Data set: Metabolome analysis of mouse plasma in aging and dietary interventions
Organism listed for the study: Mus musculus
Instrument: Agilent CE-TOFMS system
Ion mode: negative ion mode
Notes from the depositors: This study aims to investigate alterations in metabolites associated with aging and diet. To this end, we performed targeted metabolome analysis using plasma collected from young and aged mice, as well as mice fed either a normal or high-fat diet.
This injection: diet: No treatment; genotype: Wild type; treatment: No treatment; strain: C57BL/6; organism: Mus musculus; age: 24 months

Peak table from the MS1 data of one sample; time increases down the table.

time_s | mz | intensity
1563 | 60.184 | 6.8e3
1563 | 92.246 | 3.9e3
1563 | 58.642 | 3.8e3
1564 | 194.989 | 2.6e3
1564 | 60.166 | 6.9e3
1564 | 92.190 | 4.8e3
1564 | 92.291 | 3.7e3
1564 | 682.021 | 1.8e3
1565 | 61.089 | 3.0e3
1566 | 59.823 | 9.4e3
1566 | 77.021 | 1.9e3
1566 | 118.729 | 1.6e3
1566 | 60.555 | 3.8e3
1566 | 120.779 | 2.8e3
1566 | 61.436 | 1.8e3
1567 | 61.153 | 2.4e3
1567 | 123.989 | 1.9e3
1569 | 60.346 | 5.3e3
1569 | 121.406 | 1.8e3
1569 | 61.783 | 1.6e3
1569 | 682.028 | 1.5e3
1570 | 194.983 | 2.6e3
1570 | 92.727 | 1.4e3
1570 | 144.990 | 2.4e3
1572 | 59.954 | 7.2e3
1572 | 120.766 | 2.9e3
1572 | 92.358 | 2.8e3
1572 | 118.907 | 1.5e3
1573 | 58.704 | 4.2e3
1574 | 61.618 | 1.6e3
1574 | 60.437 | 4.2e3
1574 | 118.223 | 2.0e3
1575 | 59.841 | 9.3e3
1575 | 120.938 | 2.5e3
1575 | 61.263 | 2.2e3
1576 | 60.963 | 2.5e3
1576 | 61.094 | 3.1e3
1577 | 60.754 | 3.2e3
1577 | 118.198 | 2.0e3
1577 | 118.046 | 1.8e3
